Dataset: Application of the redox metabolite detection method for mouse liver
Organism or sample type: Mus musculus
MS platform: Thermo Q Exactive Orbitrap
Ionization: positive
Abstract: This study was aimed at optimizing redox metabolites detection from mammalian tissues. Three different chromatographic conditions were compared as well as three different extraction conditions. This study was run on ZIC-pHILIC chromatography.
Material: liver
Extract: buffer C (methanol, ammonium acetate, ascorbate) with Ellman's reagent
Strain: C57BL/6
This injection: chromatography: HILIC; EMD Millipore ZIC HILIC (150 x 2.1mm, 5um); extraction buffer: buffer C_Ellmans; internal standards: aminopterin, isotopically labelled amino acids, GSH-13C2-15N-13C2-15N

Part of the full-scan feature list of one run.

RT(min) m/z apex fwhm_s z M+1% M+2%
20.23 338.806 2.0e5 27 - - -
20.23 404.777 1.2e5 18 - - -
20.23 284.837 8.5e4 21 - - -
20.23 382.796 6.9e4 30 - - -
20.23 460.744 5.6e4 18 - - -
20.23 422.750 4.6e4 23 - - -
20.23 544.753 3.5e4 39 - - -
20.23 462.741 3.3e4 12 - - -
20.23 176.872 2.6e4 8 - - -
20.23 566.734 2.4e4 8 - - -
20.23 726.624 2.3e4 9 - - -
20.23 766.644 2.2e4 15 - - -
20.26 216.868 2.4e5 50 - - -
20.26 218.866 5.8e4 50 - - -
20.26 356.807 3.1e4 14 - - -
20.26 114.111 2.5e4 69 - - -
20.28 476.718 4.4e4 44 - - -
20.28 582.707 3.4e4 21 - - -
20.28 642.644 3.0e4 15 - - -
20.28 444.796 2.6e4 24 - - -
20.28 720.619 2.6e4 20 - - -
20.31 420.752 1.1e5 45 - - -
20.31 558.664 6.6e4 41 - - -
20.31 340.804 5.0e4 20 - - -
20.31 682.663 2.9e4 15 - - -
20.31 156.077 2.4e4 15 - - -
20.31 560.690 2.2e4 18 - - -
20.31 162.100 2.2e4 18 - - -
20.33 260.857 6.0e4 47 - - -
20.33 520.708 4.4e4 12 - - -
20.33 600.653 2.5e4 12 - - -
20.33 742.600 2.2e4 14 - - -
20.36 560.662 3.1e4 41 - - -
20.36 644.707 2.7e4 39 - - -
20.36 320.837 2.2e4 38 - - -
20.36 660.615 2.2e4 12 - - -
20.38 198.923 6.4e4 50 - - -
20.41 500.724 3.8e4 35 - - -
20.41 245.978 2.7e4 41 - - -
20.41 126.091 2.4e4 23 - - -
20.43 360.814 4.1e4 45 - - -
20.43 658.614 2.9e4 39 - - -
20.46 478.715 3.7e4 39 - - -
20.46 562.724 3.1e4 30 - - -
20.46 228.886 2.8e4 44 - - -
20.46 820.574 2.4e4 33 - - -
20.48 354.780 2.2e5 41 - - -
20.48 278.829 5.3e4 29 - - -
20.48 798.593 3.5e4 27 - - -
20.48 662.680 3.3e4 33 - - -
20.48 762.636 3.3e4 23 - - -
20.48 836.548 2.5e4 30 - - -
20.48 744.664 2.3e4 32 - - -
20.51 636.637 3.7e4 33 - - -
20.51 552.655 3.2e4 23 - - -
20.51 620.663 2.4e4 42 - - -
20.51 441.261 2.3e4 18 - - -
20.53 243.980 1.8e5 48 - - -
20.53 300.811 1.4e5 47 - - -
20.53 416.742 5.1e4 27 - - -
20.53 800.592 3.5e4 21 - - -
20.53 782.619 3.5e4 41 - - -
20.53 576.635 3.4e4 21 - - -
20.53 516.698 2.7e4 26 - - -
20.53 538.680 2.7e4 32 - - -
20.53 776.611 2.6e4 11 - - -
20.53 696.574 2.2e4 32 - - -
20.53 299.817 2.2e4 14 - - -
20.56 436.725 1.3e5 36 - - -
20.56 96.928 1.1e5 41 - - -
20.56 498.726 7.4e4 35 - - -
20.56 576.700 6.6e4 26 - - -
20.56 138.920 5.8e4 36 - - -
20.56 598.682 4.9e4 32 - - -
20.56 400.768 4.1e4 36 - - -
20.56 537.679 3.0e4 27 - - -
20.56 640.698 2.4e4 27 - - -
20.56 678.653 2.3e4 21 - - -
20.56 438.788 2.3e4 17 - - -
20.59 232.842 2.3e5 30 - - -
20.59 370.754 1.8e5 29 - - -
20.59 276.831 1.7e5 33 - - -
20.59 316.785 1.7e5 32 - - -
20.59 414.744 1.2e5 27 - - -
20.59 398.770 1.0e5 41 - - -
20.59 372.752 8.2e4 29 - - -
20.59 356.778 7.8e4 39 - - -
20.59 452.699 7.0e4 29 - - -
20.59 560.726 5.9e4 38 - - -
20.59 460.770 5.9e4 36 - - -
20.59 638.700 5.3e4 27 - - -
20.59 492.692 5.1e4 33 - - -
20.59 676.655 4.9e4 17 - - -
20.59 139.018 4.8e4 23 - - -
20.59 454.697 4.0e4 21 - - -
20.59 698.637 3.9e4 29 1 42 60
20.59 508.666 2.9e4 23 - - -
20.59 760.637 2.7e4 33 - - -
20.59 595.645 2.5e4 11 - - -
20.59 418.756 2.5e4 26 - - -
